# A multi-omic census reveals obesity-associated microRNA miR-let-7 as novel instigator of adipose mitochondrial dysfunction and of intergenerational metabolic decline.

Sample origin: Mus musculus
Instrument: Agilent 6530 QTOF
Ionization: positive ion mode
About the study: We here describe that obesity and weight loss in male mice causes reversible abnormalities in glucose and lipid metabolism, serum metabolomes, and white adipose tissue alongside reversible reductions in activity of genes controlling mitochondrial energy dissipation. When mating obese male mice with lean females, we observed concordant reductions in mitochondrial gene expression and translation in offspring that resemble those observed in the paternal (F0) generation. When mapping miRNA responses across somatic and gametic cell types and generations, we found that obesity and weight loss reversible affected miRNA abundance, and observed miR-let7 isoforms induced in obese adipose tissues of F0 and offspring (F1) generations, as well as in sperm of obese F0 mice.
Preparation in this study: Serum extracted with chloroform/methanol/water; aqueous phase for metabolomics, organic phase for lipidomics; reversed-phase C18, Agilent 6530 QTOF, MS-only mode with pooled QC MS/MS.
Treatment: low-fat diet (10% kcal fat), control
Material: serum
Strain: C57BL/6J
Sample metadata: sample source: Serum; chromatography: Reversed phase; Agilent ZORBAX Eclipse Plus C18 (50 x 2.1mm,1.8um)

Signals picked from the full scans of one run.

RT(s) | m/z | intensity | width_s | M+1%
276 | 583.295 | 1.8e3 | 2 | -
276 | 518.282 | 9.7e2 | 1 | -
276 | 584.286 | 8.8e2 | 2 | -
276 | 578.336 | 4.4e3 | 2 | 34
276 | 613.339 | 2.4e3 | 2 | 39
276 | 402.272 | 2.2e3 | 2 | -
276 | 476.759 | 8.9e2 | 2 | -
276 | 77.039 | 1.5e3 | 2 | -
276 | 175.033 | 1.0e3 | 4 | -
276 | 267.045 | 9.8e2 | 3 | -
276 | 479.238 | 8.2e2 | 3 | -
276 | 226.016 | 7.2e2 | 2 | -
277 | 116.071 | 4.1e3 | 4 | -
277 | 204.123 | 3.0e3 | 3 | -
277 | 301.019 | 2.4e3 | 3 | -
277 | 165.092 | 2.2e3 | 3 | -
277 | 488.268 | 2.2e3 | 3 | 34
277 | 179.511 | 1.5e3 | 2 | -
277 | 547.110 | 1.5e3 | 1 | -
277 | 171.523 | 1.3e3 | 1 | -
277 | 358.008 | 1.1e3 | 2 | -
277 | 383.110 | 9.4e2 | 2 | -
277 | 579.049 | 9.1e2 | 2 | -
277 | 493.227 | 8.9e2 | 1 | -
277 | 342.042 | 7.2e2 | 2 | -
277 | 100.153 | 6.9e2 | 3 | -
277 | 301.023 | 2.3e3 | 2 | -
277 | 307.033 | 1.5e3 | 3 | -
277 | 167.107 | 1.3e3 | 2 | -
277 | 239.086 | 9.9e2 | 3 | -
277 | 345.151 | 9.2e2 | 4 | -
277 | 159.005 | 8.1e2 | 5 | -
277 | 333.031 | 7.6e2 | 2 | -
277 | 316.990 | 1.9e3 | 2 | -
277 | 167.011 | 1.1e3 | 4 | -
277 | 664.335 | 1.1e3 | 2 | -
277 | 714.344 | 7.1e2 | 2 | -
278 | 326.159 | 2.7e3 | 2 | -
278 | 297.167 | 1.3e3 | 2 | -
278 | 156.101 | 7.4e2 | 3 | -
278 | 269.169 | 1.2e3 | 4 | -
278 | 90.008 | 7.5e2 | 26 | -
278 | 143.105 | 2.9e3 | 2 | -
278 | 154.969 | 9.1e2 | 11 | -
278 | 498.776 | 7.9e2 | 4 | -
279 | 622.364 | 2.1e3 | 2 | 32
279 | 627.323 | 9.8e2 | 2 | -
279 | 416.253 | 9.3e2 | 4 | -
279 | 475.324 | 1.7e3 | 2 | -
279 | 125.096 | 1.4e3 | 2 | -
279 | 167.013 | 1.2e3 | 7 | -
279 | 346.224 | 1.2e3 | 2 | -
279 | 657.360 | 1.1e3 | 3 | -
279 | 337.702 | 9.5e2 | 2 | -
279 | 123.117 | 9.1e2 | 3 | -
279 | 359.162 | 8.2e2 | 4 | -
279 | 155.069 | 8.1e2 | 3 | -
279 | 941.456 | 3.1e3 | 2 | 80
279 | 628.317 | 1.3e3 | 1 | 73
279 | 282.171 | 9.8e2 | 2 | -
279 | 453.345 | 9.8e2 | 2 | -
279 | 223.988 | 9.1e2 | 12 | -
279 | 952.948 | 8.9e2 | 1 | 64
280 | 357.153 | 2.6e3 | 2 | -
280 | 943.990 | 9.5e2 | 15 | -
280 | 446.293 | 8.9e2 | 1 | -
280 | 520.789 | 7.5e2 | 3 | -
280 | 132.098 | 1.3e3 | 3 | -
280 | 532.299 | 1.1e3 | 2 | -
280 | 145.042 | 8.5e2 | 4 | -
280 | 90.508 | 1.0e3 | 9 | -
280 | 172.957 | 7.2e2 | 7 | -
281 | 76.040 | 4.0e3 | 2 | -
281 | 81.071 | 2.1e3 | 4 | -
281 | 289.027 | 9.2e2 | 1 | -
281 | 360.214 | 7.8e2 | 2 | -
281 | 229.042 | 3.5e3 | 6 | -
281 | 696.438 | 2.0e3 | 2 | -
281 | 666.390 | 1.3e3 | 3 | -
281 | 701.390 | 8.8e2 | 2 | -
281 | 1045.543 | 8.6e2 | 2 | -
282 | 229.040 | 3.9e3 | 7 | -
282 | 169.087 | 2.3e3 | 2 | -
282 | 207.061 | 1.3e3 | 10 | -
282 | 389.180 | 1.1e3 | 2 | -
282 | 179.990 | 1.1e3 | 9 | -
282 | 352.166 | 3.0e3 | 2 | -
282 | 196.091 | 1.0e3 | 2 | -
282 | 614.346 | 2.6e3 | 2 | 54
282 | 132.101 | 2.5e3 | 3 | -
282 | 156.102 | 2.1e3 | 1 | -
282 | 128.108 | 2.0e3 | 2 | -
282 | 209.081 | 1.0e3 | 5 | -
282 | 827.395 | 1.0e3 | 2 | -
282 | 178.121 | 9.7e2 | 9 | -
283 | 109.101 | 2.4e3 | 5 | -
283 | 239.129 | 2.3e3 | 2 | -
283 | 199.133 | 1.5e3 | 2 | -
283 | 562.343 | 9.4e2 | 3 | 48
283 | 204.124 | 7.9e2 | 1 | -
283 | 474.287 | 4.2e3 | 2 | -
283 | 947.560 | 1.8e3 | 2 | 61
283 | 216.122 | 1.5e3 | 3 | -
283 | 190.033 | 1.1e3 | 4 | -
283 | 280.063 | 8.8e2 | 2 | -
283 | 230.139 | 4.3e3 | 3 | -
283 | 800.851 | 4.2e3 | 2 | 90
283 | 282.113 | 2.3e3 | 2 | -
283 | 413.214 | 2.2e3 | 2 | -
283 | 379.248 | 1.6e3 | 3 | 70
283 | 740.463 | 1.4e3 | 2 | 45
283 | 116.071 | 1.1e3 | 5 | -
283 | 395.154 | 8.2e2 | 2 | -
284 | 290.160 | 4.2e3 | 2 | -
284 | 230.140 | 3.9e3 | 3 | -
284 | 417.131 | 1.3e3 | 2 | -
284 | 811.841 | 1.1e3 | 2 | 68
284 | 330.204 | 9.5e2 | 3 | -
284 | 271.145 | 9.2e2 | 2 | -
284 | 745.414 | 8.3e2 | 1 | -
284 | 710.415 | 7.3e2 | 2 | -
284 | 328.115 | 2.3e3 | 2 | -
284 | 331.143 | 1.5e3 | 2 | -
284 | 115.075 | 1.1e3 | 4 | -
284 | 309.136 | 8.2e2 | 2 | -
284 | 224.131 | 7.8e2 | 3 | -
284 | 291.159 | 7.8e2 | 3 | -
284 | 371.137 | 2.0e3 | 4 | -
285 | 274.181 | 3.0e3 | 3 | -
285 | 127.112 | 2.3e3 | 5 | -
285 | 324.993 | 1.2e3 | 2 | -
285 | 584.357 | 9.5e2 | 3 | -
285 | 157.086 | 2.6e3 | 3 | -
285 | 270.042 | 1.5e3 | 3 | -
285 | 97.968 | 7.5e2 | 3 | -
285 | 103.956 | 7.0e2 | 8 | -
285 | 433.121 | 6.9e2 | 2 | -
285 | 146.980 | 1.1e3 | 23 | -
285 | 175.102 | 8.3e2 | 3 | -
286 | 182.191 | 1.9e3 | 2 | -
286 | 240.123 | 1.8e3 | 2 | -
286 | 401.261 | 1.8e3 | 2 | -
286 | 297.159 | 1.8e3 | 3 | -
286 | 258.134 | 1.3e3 | 2 | -
286 | 280.116 | 1.3e3 | 2 | -
286 | 460.173 | 1.2e3 | 2 | -
286 | 403.740 | 8.4e2 | 2 | -
286 | 373.103 | 2.5e3 | 2 | -
286 | 606.367 | 1.3e3 | 3 | -
286 | 136.050 | 9.5e2 | 5 | -
286 | 255.121 | 9.2e2 | 3 | -
286 | 930.482 | 8.8e2 | 2 | 50
286 | 144.982 | 2.3e3 | 27 | -
286 | 483.138 | 1.5e3 | 1 | -
286 | 608.847 | 9.9e2 | 2 | -
287 | 194.117 | 1.4e3 | 1 | -
287 | 628.381 | 9.3e2 | 3 | -
287 | 439.171 | 8.5e2 | 2 | -
287 | 178.122 | 8.2e2 | 5 | -
287 | 358.268 | 1.4e3 | 2 | -
287 | 367.032 | 1.1e3 | 2 | -
288 | 165.090 | 3.4e3 | 3 | 17
288 | 173.025 | 3.0e3 | 3 | -
288 | 427.140 | 1.6e3 | 2 | 27
288 | 249.112 | 1.2e3 | 2 | -
288 | 1001.181 | 1.2e3 | 2 | 61
288 | 665.100 | 8.3e2 | 1 | -
288 | 349.063 | 3.1e3 | 3 | -
288 | 689.087 | 2.3e3 | 2 | -
288 | 957.212 | 2.2e3 | 2 | 39
288 | 996.170 | 1.9e3 | 2 | -
288 | 1017.145 | 1.7e3 | 2 | 41
288 | 377.057 | 1.6e3 | 3 | -
288 | 1014.482 | 1.5e3 | 3 | 113
288 | 1027.102 | 1.3e3 | 2 | -
288 | 979.196 | 1.3e3 | 2 | -
288 | 601.260 | 1.3e3 | 2 | -
288 | 972.186 | 9.0e2 | 2 | -
288 | 690.078 | 7.3e2 | 3 | -
288 | 77.039 | 4.0e3 | 2 | -
288 | 417.128 | 3.5e3 | 2 | -
288 | 395.146 | 2.6e3 | 2 | -
288 | 147.081 | 1.6e3 | 3 | -
288 | 125.000 | 1.5e3 | 2 | -
288 | 601.267 | 1.4e3 | 3 | -
288 | 941.236 | 1.3e3 | 2 | 63
288 | 103.053 | 1.1e3 | 2 | -
288 | 402.020 | 1.0e3 | 2 | -
288 | 602.261 | 9.4e2 | 2 | -
288 | 745.188 | 8.7e2 | 2 | -
289 | 155.108 | 9.0e2 | 6 | -
289 | 352.063 | 8.1e2 | 4 | -
289 | 811.035 | 8.1e2 | 4 | -
289 | 359.017 | 7.0e2 | 3 | -
289 | 624.215 | 7.0e2 | 2 | -
289 | 172.132 | 3.0e3 | 3 | -
289 | 679.123 | 1.4e3 | 4 | 42
289 | 366.178 | 7.7e2 | 2 | -
289 | 194.121 | 8.4e2 | 2 | -
289 | 425.179 | 7.0e2 | 2 | -
